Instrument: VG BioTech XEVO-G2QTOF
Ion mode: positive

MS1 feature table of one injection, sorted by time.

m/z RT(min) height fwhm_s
101.070 10.63 2.0e2 1
109.518 10.63 1.9e2 1
284.919 10.63 1.6e2 2
165.987 10.63 1.4e2 2
156.988 10.63 1.4e2 2
267.271 10.63 2.6e2 2
284.262 10.63 1.3e2 2
283.265 10.64 6.3e2 2
113.100 10.64 1.4e2 1
186.975 10.65 2.4e2 5
158.118 10.65 1.8e2 3
147.930 10.65 1.4e2 7
131.535 10.66 2.2e2 2
255.229 10.66 1.5e2 2
158.961 10.67 1.9e2 3
190.952 10.67 1.5e2 1
102.127 10.67 1.6e2 4
91.503 10.68 2.8e2 6
131.533 10.68 2.4e2 7
255.238 10.68 1.8e2 1
195.991 10.68 1.4e2 3
140.996 10.69 2.1e2 6
267.265 10.69 1.9e2 7
114.015 10.69 1.5e2 6
158.113 10.69 1.4e2 2
283.266 10.69 4.7e2 3
160.095 10.69 1.4e2 3
141.983 10.70 2.9e2 5
156.987 10.70 1.7e2 4
186.978 10.70 3.9e2 3
284.907 10.70 2.2e2 5
113.015 10.73 4.4e2 3
128.104 10.73 2.2e2 4
255.225 10.73 1.3e2 6
139.987 10.73 6.4e2 8
186.981 10.73 3.0e2 3
354.410 10.74 1.9e2 4
225.174 10.74 1.8e2 4
156.991 10.74 1.6e2 4
112.518 10.75 3.8e2 6
111.521 10.76 6.4e2 3
284.911 10.76 3.2e2 2
149.929 10.76 1.8e2 2
282.908 10.76 1.4e2 3
158.116 10.76 1.9e2 3
254.153 10.77 1.3e2 2
354.416 10.77 2.2e2 2
195.994 10.77 1.4e2 5
131.531 10.78 1.5e2 2
186.983 10.78 1.5e2 2
142.125 10.79 3.2e2 2
226.179 10.79 2.1e2 2
445.295 10.82 1.6e2 1
281.246 10.84 4.4e2 5
363.308 10.85 3.0e2 4
381.079 10.88 2.1e2 7
570.612 10.88 1.9e2 5
249.257 10.89 5.0e2 6
465.373 10.89 3.6e2 4
570.462 10.89 3.4e2 6
570.592 10.89 2.5e2 7
422.390 10.89 2.2e2 7
251.185 10.89 1.6e2 5
173.129 10.89 1.6e2 5
767.485 10.89 1.5e2 8
255.231 10.90 5.7e2 9
421.357 10.90 4.2e2 6
223.986 10.90 4.0e2 4
608.247 10.90 2.5e2 3
241.217 10.90 2.2e2 8
465.387 10.90 2.2e2 4
321.222 10.90 1.8e2 7
297.241 10.91 5.0e2 11
415.279 10.91 5.0e2 9
421.349 10.91 4.4e2 10
702.544 10.91 1.7e2 6
509.404 10.91 1.7e2 5
293.215 10.91 1.5e2 3
510.422 10.91 1.5e2 5
570.479 10.91 1.3e2 5
394.357 10.91 1.3e2 4
352.322 10.92 7.3e2 3
391.278 10.92 2.8e2 12
109.518 10.92 2.1e2 11
466.419 10.92 2.0e2 2
439.382 10.92 1.8e2 5
282.275 10.92 1.8e2 6
184.131 10.92 1.6e2 6
109.022 10.92 1.5e2 18
327.232 10.92 1.3e2 9
635.418 10.93 6.0e2 3
459.308 10.93 5.3e2 9
109.522 10.93 3.2e2 8
153.132 10.93 3.2e2 4
227.202 10.93 2.2e2 6
411.207 10.93 2.2e2 6
158.153 10.93 1.7e2 13
335.203 10.93 1.7e2 4
553.428 10.93 1.6e2 7
621.265 10.93 1.5e2 9
299.258 10.93 1.4e2 10
279.232 10.94 7.2e2 9
547.368 10.94 6.0e2 10
371.252 10.94 2.1e2 15
151.151 10.94 1.9e2 7
282.250 10.94 1.8e2 6
378.355 10.94 1.4e2 3
251.180 10.94 1.3e2 8
109.101 10.94 1.2e2 9
526.421 10.95 2.6e2 12
285.278 10.95 2.1e2 4
279.098 10.95 1.6e2 10
163.037 10.95 1.3e2 14
149.023 10.96 6.4e2 12
526.439 10.96 5.2e2 7
110.521 10.96 3.4e2 20
104.109 10.96 2.9e2 7
153.126 10.96 2.1e2 5
548.359 10.96 2.0e2 5
658.519 10.96 2.0e2 11
353.212 10.96 1.7e2 10
570.453 10.97 4.5e2 5
438.378 10.97 4.4e2 11
547.349 10.97 3.6e2 4
223.990 10.97 3.4e2 6
333.299 10.97 3.4e2 8
268.079 10.97 2.7e2 12
460.309 10.97 2.2e2 7
124.084 10.97 1.5e2 6
133.086 10.97 1.4e2 14
284.337 10.97 1.3e2 9
189.962 10.97 1.3e2 6
549.169 10.99 4.2e2 5
438.387 10.99 3.6e2 7
227.198 10.99 3.1e2 6
354.411 10.99 2.8e2 11
391.285 10.99 2.1e2 26
679.444 10.99 2.0e2 9
182.961 10.99 1.9e2 8
373.259 10.99 1.8e2 11
378.333 10.99 1.6e2 13
329.250 10.99 1.3e2 9
210.123 11.02 2.6e2 9
282.902 11.02 2.3e2 10
732.143 11.02 2.3e2 4
207.160 11.02 2.3e2 8
282.914 11.03 3.0e2 16
335.200 11.03 2.5e2 8
187.124 11.03 1.9e2 19
102.073 11.03 1.3e2 9
349.174 11.03 1.3e2 8
171.149 11.05 5.4e2 44
181.985 11.05 2.0e2 8
125.093 11.05 1.9e2 14
210.149 11.05 1.7e2 16
241.882 11.05 1.6e2 4
590.407 11.05 1.4e2 8
199.175 11.05 1.3e2 11
112.084 11.05 1.2e2 9
89.506 11.07 5.2e2 18
245.116 11.07 3.8e2 13
563.182 11.07 1.7e2 9
191.964 11.07 1.3e2 10
702.526 11.07 1.2e2 11
271.278 11.08 1.7e2 5
283.172 11.08 1.6e2 11
142.099 11.08 1.4e2 8
102.089 11.08 1.3e2 6
171.143 11.10 2.8e2 18
227.182 11.10 1.9e2 19
181.989 11.10 1.9e2 13
142.095 11.12 3.4e2 8
282.221 11.12 2.8e2 8
279.092 11.12 1.9e2 7
170.097 11.12 1.8e2 15
415.277 11.16 2.1e2 5
284.332 11.16 1.6e2 8
608.266 11.17 4.2e2 10
136.023 11.17 1.4e2 26
625.272 11.19 2.2e2 9
98.512 11.19 1.9e2 13
235.131 11.19 1.8e2 9
354.405 11.21 4.2e2 22
130.160 11.21 3.7e2 8
209.155 11.21 2.1e2 6
129.108 11.21 2.0e2 11
254.151 11.21 2.0e2 19
191.960 11.21 1.6e2 9
111.520 11.21 1.4e2 8
200.164 11.23 6.3e2 33
198.149 11.23 3.6e2 19
184.982 11.23 2.9e2 13
242.281 11.23 1.8e2 17
517.346 11.23 1.7e2 10
235.179 11.24 3.1e2 13
804.616 11.24 1.5e2 7
141.959 11.28 5.5e2 13
245.113 11.28 4.2e2 11
130.157 11.28 2.9e2 7
326.376 11.28 1.3e2 23
146.981 11.30 4.6e2 24
241.168 11.30 3.2e2 7
140.108 11.30 2.3e2 12
503.335 11.30 1.8e2 7
385.355 11.30 1.5e2 5
124.110 11.30 1.5e2 17
102.075 11.30 1.4e2 6
104.106 11.31 6.5e2 33
212.131 11.31 2.4e2 10
180.991 11.31 1.4e2 16
146.979 11.33 3.8e2 13
254.155 11.33 2.5e2 13
189.958 11.33 1.3e2 12
543.229 11.33 1.2e2 8
184.134 11.34 5.0e2 10
335.198 11.34 4.9e2 13
289.145 11.34 2.4e2 10
525.235 11.34 2.0e2 11
151.097 11.34 1.5e2 12
70.065 11.36 3.2e2 5
129.111 11.36 2.9e2 11
210.151 11.36 2.7e2 11
365.172 11.36 2.4e2 8
233.078 11.36 2.3e2 12
363.156 11.36 2.0e2 15
235.134 11.36 1.4e2 4
565.148 11.36 1.3e2 5
479.315 11.36 1.3e2 8
541.217 11.37 4.5e2 9
202.179 11.37 3.4e2 33
367.188 11.37 3.2e2 9
236.143 11.37 2.0e2 24
191.957 11.37 1.6e2 6
525.218 11.43 2.7e2 22
351.195 11.43 1.6e2 26
459.316 11.43 1.6e2 14
102.093 11.43 1.5e2 15
335.190 11.43 1.4e2 7
355.414 11.43 1.3e2 18
138.997 11.45 3.0e2 11
399.191 11.45 1.8e2 6
136.018 11.46 1.9e2 13
212.162 11.46 1.5e2 8
393.227 11.46 1.5e2 5
503.341 11.46 1.4e2 12
1029.666 11.48 2.8e2 7
347.174 11.48 1.4e2 8
235.188 11.48 1.2e2 8
149.020 11.50 6.8e2 6
167.033 11.50 3.8e2 5
336.324 11.50 3.2e2 4
170.095 11.50 2.0e2 33
523.858 11.50 1.6e2 12
491.209 11.50 1.4e2 5
876.659 11.54 4.0e2 11
112.086 11.54 3.4e2 26
183.988 11.54 2.7e2 24
251.186 11.54 2.0e2 25
181.990 11.54 1.3e2 9
656.548 11.55 4.8e2 8
534.316 11.55 3.9e2 7
171.145 11.55 1.9e2 14
468.286 11.55 1.9e2 13
700.557 11.57 5.2e2 6
590.420 11.57 3.4e2 12
832.636 11.57 3.3e2 10
479.829 11.57 2.6e2 9
207.161 11.57 1.8e2 5
129.108 11.57 1.7e2 11
284.328 11.57 1.5e2 7
745.569 11.57 1.4e2 9
114.091 11.57 1.3e2 6
490.291 11.58 5.4e2 13
656.529 11.58 5.3e2 4
502.344 11.58 3.3e2 6
524.456 11.58 3.2e2 8
788.604 11.58 3.0e2 14
198.149 11.58 2.4e2 9
335.203 11.58 2.0e2 15
513.301 11.58 2.0e2 7
789.626 11.58 1.6e2 8
393.213 11.58 1.3e2 9
89.506 11.60 6.3e2 24
612.503 11.60 5.7e2 5
568.466 11.60 4.7e2 5
289.140 11.60 4.1e2 19
546.381 11.60 4.1e2 9
568.492 11.60 3.4e2 8
876.672 11.60 2.5e2 11
832.627 11.60 2.3e2 12
613.492 11.60 1.6e2 4
234.967 11.60 1.5e2 8
535.314 11.60 1.5e2 8
184.136 11.60 1.4e2 9
413.302 11.62 5.6e2 5
568.479 11.62 4.0e2 9
365.184 11.62 1.5e2 19
512.812 11.63 2.9e2 17
182.190 11.63 2.0e2 20
236.961 11.63 1.9e2 10
275.122 11.63 1.8e2 16
130.158 11.67 3.3e2 22
143.123 11.67 2.7e2 23
210.152 11.67 1.5e2 7
354.406 11.68 3.3e2 8
146.978 11.68 2.6e2 8
223.990 11.68 1.4e2 9
525.230 11.69 3.1e2 12
541.221 11.69 2.5e2 7
124.089 11.69 2.5e2 9
457.316 11.69 1.9e2 4
191.959 11.69 1.7e2 10
419.324 11.69 1.6e2 9
158.152 11.69 1.6e2 12
421.250 11.71 7.0e2 6
129.110 11.71 1.9e2 18
612.492 11.71 1.6e2 7
419.316 11.72 5.4e2 6
335.193 11.72 3.8e2 13
289.134 11.72 3.4e2 19
381.163 11.72 1.8e2 28
321.130 11.72 1.7e2 8
365.162 11.72 1.5e2 12
241.159 11.72 1.5e2 11
251.190 11.72 1.3e2 10
457.267 11.74 4.0e2 7
367.193 11.74 2.7e2 16
399.178 11.74 2.4e2 5
429.236 11.74 2.0e2 23
363.143 11.74 1.9e2 12
897.567 11.74 1.3e2 5
413.297 11.74 1.3e2 8
153.134 11.75 3.3e2 14
202.178 11.75 2.5e2 8
353.210 11.75 2.4e2 6
441.262 11.75 1.4e2 7
226.180 11.78 7.3e2 14
240.159 11.78 7.1e2 32
349.178 11.78 4.1e2 37
233.079 11.78 2.6e2 19
98.511 11.78 1.6e2 7
180.987 11.78 1.5e2 7
379.144 11.78 1.2e2 7
637.409 11.80 4.7e2 7
184.982 11.80 2.5e2 17
363.160 11.80 1.9e2 7
112.018 11.80 1.7e2 20
210.149 11.80 1.6e2 6
184.137 11.80 1.6e2 8
279.095 11.80 1.6e2 11
149.025 11.80 1.3e2 7
102.073 11.81 1.4e2 10
354.410 11.82 3.5e2 15
231.098 11.82 2.0e2 10
765.493 11.82 1.5e2 8
112.085 11.84 3.9e2 6
254.151 11.84 3.0e2 16
355.415 11.84 2.0e2 8
171.143 11.84 1.4e2 8
813.499 11.85 3.0e2 6
541.227 11.85 2.0e2 9
251.179 11.85 1.5e2 11
200.994 11.85 1.5e2 5
136.018 11.85 1.4e2 5
143.127 11.86 3.2e2 12
254.155 11.86 3.0e2 8
140.109 11.86 1.8e2 8
363.151 11.86 1.6e2 6
245.109 11.88 6.1e2 11
114.091 11.88 1.3e2 12
228.192 11.89 1.4e2 6
121.063 11.89 1.3e2 21
525.223 11.93 2.6e2 11
1013.659 11.93 2.6e2 7
184.134 11.93 2.4e2 7
504.308 11.94 5.1e2 11
526.320 11.94 4.7e2 10
482.297 11.94 2.7e2 9
527.313 11.94 2.3e2 6
548.349 11.94 2.2e2 7
287.888 11.94 1.9e2 9
441.258 11.94 1.6e2 5
170.982 11.94 1.3e2 15
1013.686 11.95 2.9e2 12
236.141 11.95 2.0e2 4
251.184 11.95 1.9e2 8
236.969 11.95 1.6e2 9
839.558 11.95 1.5e2 8
882.604 11.97 4.1e2 8
772.612 11.97 2.1e2 6
233.081 11.97 1.5e2 15
970.606 11.97 1.4e2 8
482.284 11.97 1.3e2 10
351.189 11.98 4.4e2 12
180.991 11.98 3.3e2 16
505.313 11.98 2.8e2 7
494.348 11.98 1.6e2 8
242.280 11.99 2.1e2 19
926.659 11.99 2.1e2 2
525.239 11.99 1.4e2 6
